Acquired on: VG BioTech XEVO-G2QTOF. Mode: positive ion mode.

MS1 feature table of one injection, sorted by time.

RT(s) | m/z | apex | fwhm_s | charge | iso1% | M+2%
184 | 558.098 | 5.4e2 | 1 | - | - | -
184 | 736.183 | 3.5e2 | 1 | - | - | -
184 | 1117.179 | 5.4e2 | 1 | - | - | -
184 | 1118.220 | 4.5e2 | 1 | - | - | -
184 | 338.087 | 3.4e2 | 1 | - | - | -
184 | 737.151 | 5.4e2 | 1 | - | - | -
184 | 354.085 | 3.7e2 | 0 | - | - | -
184 | 913.196 | 8.1e2 | 1 | - | - | -
184 | 190.046 | 6.5e2 | 2 | - | - | -
184 | 135.042 | 6.5e2 | 2 | - | - | -
184 | 395.060 | 5.4e2 | 2 | - | - | -
184 | 515.129 | 8.2e2 | 2 | - | - | -
184 | 707.159 | 7.0e2 | 1 | - | - | -
184 | 763.107 | 7.5e2 | 1 | - | - | -
184 | 135.046 | 6.7e2 | 2 | - | - | -
184 | 323.056 | 5.0e2 | 1 | - | - | -
184 | 1116.201 | 1.1e3 | 6 | 1 | 111 | -
184 | 913.708 | 9.7e2 | 2 | - | - | -
184 | 737.164 | 8.2e2 | 3 | - | - | -
184 | 560.601 | 8.1e2 | 1 | 2 | 43 | -
184 | 190.049 | 7.4e2 | 1 | - | - | -
184 | 179.034 | 6.1e2 | 1 | - | - | -
184 | 601.091 | 3.8e2 | 1 | 1 | 48 | -
185 | 1116.226 | 5.2e2 | 1 | - | - | -
185 | 1116.182 | 5.0e2 | 2 | - | - | -
185 | 764.109 | 3.7e2 | 1 | - | - | -
185 | 735.662 | 4.3e2 | 1 | - | - | -
185 | 913.180 | 4.0e2 | 1 | - | - | -
185 | 763.118 | 1.1e3 | 3 | 1 | 35 | -
185 | 913.220 | 6.4e2 | 1 | - | - | -
185 | 517.132 | 5.7e2 | 1 | - | - | -
185 | 1118.191 | 5.0e2 | 0 | - | - | -
185 | 728.162 | 6.6e2 | 1 | - | - | -
185 | 358.104 | 5.0e2 | 1 | - | - | -
185 | 395.059 | 4.5e2 | 1 | - | - | -
185 | 912.212 | 3.6e2 | 0 | - | - | -
185 | 735.144 | 5.1e2 | 1 | - | - | -
185 | 401.154 | 4.4e2 | 1 | - | - | -
185 | 1115.212 | 4.0e2 | 2 | - | - | -
185 | 601.076 | 3.6e2 | 0 | - | - | -
185 | 401.170 | 8.3e2 | 1 | - | - | -
185 | 913.196 | 8.7e2 | 1 | - | - | -
185 | 914.212 | 4.4e2 | 2 | - | - | -
185 | 735.157 | 6.5e2 | 1 | - | - | -
186 | 499.132 | 6.0e2 | 2 | - | - | -
186 | 338.091 | 3.7e2 | 2 | - | - | -
186 | 913.735 | 3.5e2 | 2 | - | - | -
186 | 1118.248 | 4.5e2 | 1 | - | - | -
186 | 516.127 | 3.6e2 | 2 | - | - | -
186 | 728.689 | 3.5e2 | 0 | 2 | 79 | -
186 | 1063.307 | 3.6e2 | 1 | - | - | -
186 | 139.036 | 3.5e2 | 1 | - | - | -
186 | 401.168 | 8.6e2 | 1 | - | - | -
186 | 763.087 | 4.2e2 | 1 | - | - | -
186 | 179.031 | 7.1e2 | 2 | - | - | -
186 | 736.135 | 5.7e2 | 1 | - | - | -
186 | 561.612 | 3.7e2 | 1 | - | - | -
186 | 747.152 | 3.6e2 | 1 | - | - | -
186 | 601.090 | 4.4e2 | 1 | 1 | 23 | -
186 | 377.083 | 3.7e2 | 1 | - | - | -
186 | 543.138 | 8.3e2 | 1 | 2 | 74 | -
186 | 728.663 | 5.3e2 | 3 | - | - | -
186 | 219.153 | 5.2e2 | 1 | - | - | -
186 | 515.134 | 4.5e2 | 1 | - | - | -
187 | 560.608 | 7.5e2 | 1 | - | - | -
187 | 354.099 | 6.2e2 | 1 | - | - | -
187 | 394.063 | 9.0e2 | 3 | - | - | -
187 | 913.185 | 4.6e2 | 0 | 1 | 41 | -
187 | 354.085 | 6.3e2 | 1 | - | - | -
187 | 1117.243 | 4.0e2 | 1 | - | - | -
187 | 1116.182 | 4.9e2 | 1 | - | - | -
187 | 560.631 | 4.5e2 | 1 | - | - | -
187 | 171.102 | 4.2e2 | 3 | - | - | -
187 | 707.202 | 4.9e2 | 1 | - | - | -
187 | 762.097 | 4.2e2 | 3 | - | - | -
187 | 601.083 | 4.9e2 | 3 | 1 | 29 | -
187 | 354.091 | 9.5e2 | 2 | - | - | -
187 | 728.158 | 5.5e2 | 2 | - | - | -
187 | 543.633 | 4.6e2 | 4 | - | - | -
187 | 454.021 | 3.5e2 | 1 | - | - | -
187 | 558.130 | 3.7e2 | 2 | - | - | -
188 | 736.651 | 6.2e2 | 2 | - | - | -
188 | 401.162 | 4.7e2 | 2 | - | - | -
189 | 611.147 | 6.3e2 | 2 | - | - | -
189 | 148.048 | 3.8e2 | 2 | - | - | -
189 | 344.134 | 9.7e2 | 3 | 1 | 19 | -
189 | 217.155 | 9.6e2 | 3 | - | - | -
189 | 611.175 | 6.8e2 | 3 | - | - | -
189 | 559.605 | 6.4e2 | 1 | - | - | -
189 | 374.076 | 3.8e2 | 2 | 2 | 27 | -
189 | 597.186 | 4.0e2 | 3 | - | - | -
189 | 691.198 | 3.6e2 | 2 | - | - | -
190 | 594.251 | 3.6e2 | 1 | - | - | -
190 | 179.031 | 5.7e2 | 1 | - | - | -
190 | 400.164 | 7.9e2 | 1 | - | - | -
190 | 517.127 | 4.0e2 | 1 | - | - | -
190 | 612.163 | 3.7e2 | 3 | - | - | -
190 | 517.143 | 6.0e2 | 3 | - | - | -
190 | 148.050 | 3.4e2 | 1 | - | - | -
190 | 611.155 | 9.5e2 | 1 | - | - | -
190 | 365.067 | 5.8e2 | 1 | - | - | -
190 | 133.063 | 3.7e2 | 3 | - | - | -
190 | 343.085 | 3.8e2 | 1 | - | - | -
190 | 535.154 | 4.4e2 | 1 | - | - | -
191 | 579.271 | 4.0e2 | 1 | - | - | -
191 | 517.137 | 3.7e2 | 1 | 1 | 48 | -
191 | 710.196 | 5.5e2 | 1 | 1 | 32 | -
191 | 133.066 | 5.2e2 | 1 | - | - | -
191 | 693.198 | 4.3e2 | 5 | - | - | -
191 | 217.159 | 3.5e2 | 1 | - | - | -
191 | 517.122 | 4.2e2 | 1 | - | - | -
191 | 594.259 | 3.8e2 | 3 | 1 | 40 | -
191 | 535.137 | 5.4e2 | 3 | - | - | -
191 | 356.113 | 9.3e2 | 1 | - | - | -
191 | 675.194 | 3.7e2 | 2 | - | - | -
191 | 710.205 | 7.8e2 | 1 | - | - | -
191 | 709.231 | 4.3e2 | 1 | - | - | -
191 | 443.221 | 3.8e2 | 2 | - | - | -
192 | 535.145 | 8.4e2 | 1 | - | - | -
192 | 393.047 | 5.1e2 | 1 | - | - | -
192 | 357.107 | 4.4e2 | 1 | - | - | -
192 | 111.020 | 3.5e2 | 1 | - | - | -
192 | 130.968 | 3.6e2 | 1 | - | - | -
192 | 517.146 | 3.5e2 | 1 | - | - | -
192 | 325.072 | 5.3e2 | 2 | - | - | -
192 | 641.169 | 4.7e2 | 2 | - | - | -
192 | 484.204 | 4.1e2 | 1 | - | - | -
192 | 229.156 | 3.5e2 | 1 | - | - | -
193 | 393.060 | 9.1e2 | 2 | - | - | -
193 | 594.253 | 9.0e2 | 1 | 1 | 30 | 10
193 | 130.965 | 5.5e2 | 2 | - | - | -
193 | 709.216 | 3.6e2 | 1 | - | - | -
193 | 710.198 | 4.1e2 | 1 | 1 | 38 | -
193 | 440.152 | 5.3e2 | 2 | - | - | -
193 | 356.097 | 4.9e2 | 1 | - | - | -
193 | 422.140 | 4.4e2 | 2 | - | - | -
193 | 484.201 | 3.4e2 | 1 | - | - | -
193 | 641.178 | 3.8e2 | 1 | - | - | -
193 | 356.111 | 6.1e2 | 2 | - | - | -
193 | 182.986 | 3.7e2 | 1 | - | - | -
194 | 393.056 | 7.5e2 | 1 | - | - | -
194 | 707.182 | 3.4e2 | 2 | 1 | 26 | -
194 | 210.152 | 5.2e2 | 1 | - | - | -
194 | 353.091 | 5.5e2 | 2 | - | - | -
194 | 219.104 | 5.1e2 | 1 | - | - | -
194 | 225.140 | 4.1e2 | 1 | - | - | -
194 | 387.193 | 4.0e2 | 0 | - | - | -
194 | 709.213 | 8.1e2 | 1 | - | - | -
195 | 356.105 | 7.5e2 | 1 | - | - | -
195 | 353.086 | 6.3e2 | 3 | - | - | -
195 | 111.020 | 4.0e2 | 2 | - | - | -
195 | 387.206 | 4.2e2 | 1 | - | - | -
195 | 210.152 | 7.8e2 | 2 | - | - | -
195 | 448.231 | 4.8e2 | 1 | - | - | -
195 | 709.192 | 7.6e2 | 1 | - | - | -
195 | 225.152 | 6.1e2 | 2 | - | - | -
195 | 225.146 | 5.2e2 | 1 | - | - | -
196 | 127.075 | 3.6e2 | 2 | - | - | -
196 | 709.201 | 9.7e2 | 1 | - | - | -
196 | 356.106 | 7.3e2 | 2 | - | - | -
196 | 457.073 | 4.2e2 | 1 | - | - | -
196 | 295.104 | 9.6e2 | 2 | - | - | -
196 | 456.081 | 6.4e2 | 2 | - | - | -
196 | 456.074 | 8.1e2 | 3 | - | - | -
196 | 710.200 | 4.6e2 | 3 | - | - | -
197 | 325.139 | 8.1e2 | 2 | - | - | -
197 | 517.136 | 5.4e2 | 2 | - | - | -
197 | 710.214 | 3.7e2 | 1 | - | - | -
197 | 421.185 | 4.2e2 | 1 | - | - | -
197 | 679.231 | 3.5e2 | 1 | 2 | 71 | -
197 | 295.100 | 5.4e2 | 1 | - | - | -
197 | 423.174 | 4.7e2 | 2 | 1 | 29 | -
198 | 345.129 | 3.4e2 | 0 | - | - | -
198 | 423.181 | 7.1e2 | 2 | - | - | -
198 | 456.069 | 3.5e2 | 1 | - | - | -
198 | 353.088 | 3.4e2 | 1 | - | - | -
198 | 478.667 | 6.5e2 | 1 | - | - | -
198 | 423.189 | 5.0e2 | 1 | - | - | -
198 | 325.147 | 4.1e2 | 1 | - | - | -
198 | 182.082 | 5.2e2 | 3 | - | - | -
198 | 164.047 | 3.6e2 | 1 | - | - | -
199 | 596.167 | 8.8e2 | 2 | 1 | 16 | -
200 | 130.966 | 5.7e2 | 4 | - | - | -
200 | 746.183 | 8.1e2 | 2 | - | - | -
200 | 225.076 | 7.3e2 | 1 | - | - | -
200 | 131.050 | 5.9e2 | 2 | - | - | -
200 | 469.153 | 5.9e2 | 1 | 1 | 31 | -
200 | 408.645 | 3.9e2 | 1 | - | - | -
200 | 291.177 | 5.0e2 | 1 | - | - | -
200 | 110.020 | 5.1e2 | 5 | - | - | -
200 | 478.657 | 6.5e2 | 2 | 2 | 46 | -
200 | 196.072 | 5.4e2 | 2 | - | - | -
201 | 225.078 | 6.6e2 | 1 | 1 | 21 | -
201 | 395.079 | 8.0e2 | 2 | - | - | -
201 | 469.145 | 6.7e2 | 2 | - | - | -
201 | 291.173 | 5.5e2 | 1 | - | - | -
201 | 746.174 | 6.4e2 | 2 | 1 | 61 | -
201 | 225.074 | 6.6e2 | 1 | - | - | -
201 | 399.636 | 3.4e2 | 1 | - | - | -
201 | 291.176 | 6.0e2 | 1 | - | - | -
201 | 399.631 | 3.4e2 | 2 | - | - | -
201 | 478.150 | 6.3e2 | 1 | - | - | -
201 | 291.181 | 4.2e2 | 1 | 1 | 21 | -
202 | 746.189 | 7.2e2 | 1 | 1 | 34 | -
202 | 449.054 | 6.1e2 | 1 | - | - | -
202 | 709.217 | 4.1e2 | 1 | - | - | -
202 | 175.149 | 6.4e2 | 3 | - | - | -
202 | 173.133 | 3.8e2 | 1 | - | - | -
202 | 450.038 | 3.6e2 | 1 | - | - | -
202 | 394.073 | 3.5e2 | 1 | - | - | -
202 | 408.010 | 5.0e2 | 1 | - | - | -
202 | 1116.225 | 4.4e2 | 1 | - | - | -
202 | 408.016 | 4.4e2 | 2 | - | - | -
202 | 401.163 | 3.7e2 | 1 | - | - | -
202 | 470.151 | 7.6e2 | 1 | 1 | 34 | -
203 | 470.161 | 6.1e2 | 1 | - | - | -
203 | 470.656 | 4.0e2 | 2 | - | - | -
203 | 762.105 | 9.9e2 | 1 | - | - | -
203 | 372.131 | 5.8e2 | 1 | - | - | -
203 | 399.148 | 5.0e2 | 1 | - | - | -
203 | 728.172 | 4.3e2 | 2 | 1 | 21 | -
203 | 655.197 | 3.6e2 | 2 | 1 | 33 | -
203 | 762.122 | 7.9e2 | 1 | - | - | -
203 | 1117.204 | 6.3e2 | 2 | - | - | -
203 | 371.119 | 4.0e2 | 3 | - | - | -
203 | 182.054 | 3.4e2 | 1 | - | - | -
203 | 180.037 | 1.0e3 | 3 | - | - | -
203 | 401.169 | 5.3e2 | 1 | - | - | -
203 | 760.095 | 8.9e2 | 1 | - | - | -
203 | 707.186 | 7.1e2 | 3 | - | - | -
203 | 551.627 | 5.9e2 | 1 | - | - | -
203 | 736.661 | 5.0e2 | 1 | - | - | -
203 | 543.135 | 4.2e2 | 2 | - | - | -
203 | 157.050 | 1.0e3 | 3 | 1 | 13 | -
203 | 1116.211 | 8.2e2 | 3 | - | - | -
203 | 147.065 | 5.8e2 | 2 | - | - | -
203 | 1117.236 | 4.7e2 | 1 | - | - | -
204 | 139.037 | 8.4e2 | 2 | - | - | -
204 | 270.007 | 3.5e2 | 2 | - | - | -
204 | 760.105 | 1.0e3 | 1 | - | - | -
204 | 551.123 | 8.7e2 | 1 | - | - | -
204 | 709.184 | 5.7e2 | 1 | - | - | -
204 | 288.018 | 5.1e2 | 2 | - | - | -
204 | 736.163 | 4.8e2 | 2 | - | - | -
204 | 1114.201 | 4.7e2 | 1 | - | - | -
204 | 1117.183 | 4.2e2 | 1 | - | - | -
204 | 646.202 | 3.6e2 | 1 | - | - | -
204 | 129.055 | 7.7e2 | 3 | - | - | -
204 | 763.125 | 6.2e2 | 0 | 1 | 39 | -
204 | 111.044 | 5.9e2 | 1 | - | - | -
204 | 515.121 | 5.7e2 | 2 | - | - | -
204 | 1115.183 | 5.7e2 | 1 | - | - | -
204 | 139.040 | 7.8e2 | 2 | - | - | -
204 | 1115.212 | 6.8e2 | 1 | - | - | -
204 | 191.142 | 5.8e2 | 3 | - | - | -
204 | 558.106 | 4.3e2 | 2 | - | - | -
204 | 647.203 | 4.3e2 | 2 | 2 | 77 | -
204 | 561.110 | 4.0e2 | 0 | - | - | -
204 | 191.145 | 4.7e2 | 1 | - | - | -
204 | 212.168 | 7.7e2 | 1 | - | - | -
204 | 372.138 | 3.7e2 | 1 | - | - | -
204 | 372.130 | 9.4e2 | 1 | - | - | -
204 | 175.060 | 1.0e3 | 2 | - | - | -
204 | 709.201 | 7.1e2 | 1 | - | - | -
204 | 1116.194 | 5.6e2 | 2 | - | - | -
205 | 374.075 | 4.9e2 | 4 | - | - | -
205 | 730.188 | 8.5e2 | 3 | - | - | -
205 | 551.131 | 4.6e2 | 1 | 2 | 74 | -
205 | 470.658 | 3.7e2 | 2 | - | - | -
205 | 377.084 | 4.3e2 | 3 | - | - | -
205 | 288.017 | 3.8e2 | 1 | - | - | -
205 | 450.044 | 3.7e2 | 2 | - | - | -
205 | 578.257 | 3.5e2 | 1 | - | - | -
205 | 760.083 | 5.6e2 | 2 | - | - | -
205 | 139.042 | 4.8e2 | 1 | - | - | -
205 | 731.191 | 4.4e2 | 1 | - | - | -
205 | 762.095 | 3.9e2 | 1 | - | - | -
205 | 394.069 | 4.5e2 | 1 | - | - | -
206 | 342.140 | 5.8e2 | 2 | - | - | -
206 | 175.079 | 5.5e2 | 1 | - | - | -
206 | 478.157 | 5.0e2 | 1 | - | - | -
206 | 470.654 | 3.7e2 | 1 | - | - | -
206 | 207.065 | 4.6e2 | 2 | - | - | -
206 | 227.164 | 3.5e2 | 1 | - | - | -
206 | 478.152 | 5.0e2 | 1 | - | - | -
206 | 323.123 | 3.8e2 | 1 | - | - | -
207 | 175.076 | 7.9e2 | 3 | - | - | -
207 | 147.117 | 4.1e2 | 1 | - | - | -
207 | 707.198 | 3.8e2 | 1 | - | - | -
207 | 195.066 | 8.0e2 | 2 | 1 | 11 | -
207 | 135.115 | 6.5e2 | 0 | - | - | -
207 | 387.214 | 3.9e2 | 1 | - | - | -
207 | 342.145 | 4.4e2 | 2 | - | - | -
207 | 515.123 | 4.1e2 | 2 | - | - | -
207 | 242.165 | 8.0e2 | 1 | - | - | -
207 | 209.152 | 8.0e2 | 3 | - | - | -
207 | 195.063 | 6.4e2 | 2 | - | - | -
207 | 323.129 | 4.1e2 | 1 | - | - | -
208 | 140.107 | 8.3e2 | 3 | - | - | -
208 | 151.148 | 4.2e2 | 3 | - | - | -
208 | 535.146 | 3.8e2 | 2 | - | - | -
208 | 121.101 | 3.7e2 | 1 | - | - | -
208 | 421.141 | 3.6e2 | 1 | - | - | -
208 | 343.083 | 3.5e2 | 1 | - | - | -
208 | 325.071 | 6.3e2 | 3 | - | - | -
208 | 137.097 | 3.6e2 | 0 | - | - | -
208 | 242.163 | 7.2e2 | 2 | - | - | -
208 | 119.086 | 5.1e2 | 2 | - | - | -
208 | 388.208 | 3.8e2 | 1 | - | - | -
208 | 179.143 | 7.2e2 | 3 | - | - | -
208 | 165.127 | 6.2e2 | 3 | - | - | -
208 | 226.156 | 4.3e2 | 1 | - | - | -
208 | 191.144 | 5.0e2 | 2 | - | - | -
208 | 707.190 | 4.2e2 | 2 | - | - | -
208 | 147.117 | 1.0e3 | 2 | - | - | -
208 | 95.086 | 7.4e2 | 2 | - | - | -
208 | 440.116 | 4.3e2 | 2 | - | - | -
208 | 612.159 | 3.4e2 | 1 | - | - | -
209 | 369.196 | 4.9e2 | 1 | 1 | 27 | -
209 | 113.060 | 6.6e2 | 2 | - | - | -
209 | 95.082 | 3.6e2 | 1 | - | - | -
209 | 432.261 | 1.0e3 | 2 | 1 | 29 | -
209 | 339.111 | 8.4e2 | 0 | - | - | -
209 | 400.219 | 7.6e2 | 1 | - | - | -
209 | 165.132 | 4.4e2 | 1 | - | - | -
209 | 137.095 | 4.3e2 | 2 | - | - | -
209 | 436.098 | 3.6e2 | 1 | - | - | -
209 | 191.141 | 5.1e2 | 1 | - | - | -
209 | 421.152 | 6.7e2 | 1 | - | - | -
209 | 709.200 | 4.6e2 | 3 | - | - | -
209 | 611.155 | 4.5e2 | 1 | - | - | -
209 | 179.032 | 3.7e2 | 1 | - | - | -
209 | 226.145 | 5.4e2 | 1 | - | - | -
210 | 355.098 | 6.8e2 | 1 | - | - | -
210 | 225.155 | 6.0e2 | 1 | - | - | -
210 | 226.148 | 4.3e2 | 1 | - | - | -
210 | 611.167 | 6.0e2 | 1 | - | - | -
210 | 400.215 | 4.7e2 | 1 | - | - | -
210 | 355.111 | 6.5e2 | 1 | - | - | -
210 | 165.056 | 4.6e2 | 3 | - | - | -
210 | 459.208 | 3.7e2 | 2 | - | - | -
211 | 233.085 | 1.0e3 | 2 | - | - | -
211 | 130.967 | 4.7e2 | 2 | - | - | -
211 | 189.125 | 6.2e2 | 1 | - | - | -
211 | 595.156 | 5.5e2 | 1 | - | - | -
211 | 451.128 | 4.6e2 | 1 | - | - | -
211 | 387.208 | 3.5e2 | 1 | - | - | -
211 | 433.114 | 9.7e2 | 3 | 1 | 27 | -
212 | 645.156 | 4.3e2 | 1 | - | - | -
212 | 371.153 | 5.1e2 | 1 | - | - | -
212 | 645.146 | 3.8e2 | 1 | - | - | -
212 | 110.020 | 5.3e2 | 6 | - | - | -
213 | 359.165 | 5.4e2 | 2 | - | - | -
213 | 175.148 | 8.4e2 | 3 | - | - | -
213 | 359.171 | 8.1e2 | 3 | - | - | -
213 | 433.103 | 3.6e2 | 1 | - | - | -
214 | 216.122 | 3.5e2 | 2 | - | - | -
214 | 337.091 | 5.1e2 | 1 | - | - | -
214 | 173.131 | 5.5e2 | 2 | - | - | -
214 | 164.040 | 4.8e2 | 2 | - | - | -
214 | 375.142 | 3.4e2 | 1 | - | - | -
214 | 189.124 | 5.1e2 | 1 | - | - | -
214 | 433.119 | 4.0e2 | 1 | - | - | -
215 | 337.086 | 4.1e2 | 1 | - | - | -
215 | 665.234 | 3.5e2 | 1 | - | - | -
215 | 355.098 | 7.8e2 | 1 | - | - | -
215 | 189.129 | 5.4e2 | 3 | - | - | -
215 | 111.020 | 4.4e2 | 4 | - | - | -
215 | 130.967 | 6.7e2 | 3 | - | - | -
215 | 665.255 | 4.8e2 | 1 | - | - | -
215 | 177.056 | 3.8e2 | 1 | - | - | -
216 | 186.957 | 4.1e2 | 5 | - | - | -
216 | 665.245 | 8.2e2 | 1 | - | - | -
216 | 401.155 | 4.3e2 | 1 | - | - | -
216 | 177.053 | 3.6e2 | 1 | - | - | -
216 | 236.181 | 4.7e2 | 1 | - | - | -
216 | 345.122 | 3.5e2 | 1 | - | - | -
216 | 665.238 | 5.4e2 | 2 | - | - | -
217 | 932.238 | 7.7e2 | 1 | - | - | -
217 | 355.104 | 6.4e2 | 1 | - | - | -
217 | 666.234 | 4.1e2 | 3 | - | - | -
217 | 401.161 | 4.4e2 | 1 | - | - | -
217 | 933.262 | 8.4e2 | 1 | - | - | -
217 | 503.194 | 3.8e2 | 1 | - | - | -
217 | 665.259 | 5.1e2 | 1 | - | - | -
217 | 648.215 | 3.7e2 | 4 | - | - | -
218 | 355.102 | 7.4e2 | 3 | - | - | -
218 | 345.125 | 3.6e2 | 1 | - | - | -
218 | 191.145 | 4.5e2 | 1 | - | - | -
218 | 935.230 | 4.6e2 | 1 | - | - | -
218 | 479.177 | 3.6e2 | 1 | - | - | -
219 | 224.165 | 7.3e2 | 3 | - | - | -
219 | 391.076 | 6.3e2 | 2 | 1 | 18 | -
219 | 666.223 | 6.2e2 | 2 | - | - | -
219 | 355.107 | 6.4e2 | 4 | - | - | -
220 | 636.245 | 5.8e2 | 2 | - | - | -
220 | 178.055 | 5.6e2 | 0 | - | - | -
220 | 110.020 | 5.7e2 | 3 | - | - | -
220 | 391.081 | 7.9e2 | 1 | - | - | -
220 | 373.073 | 5.3e2 | 2 | - | - | -
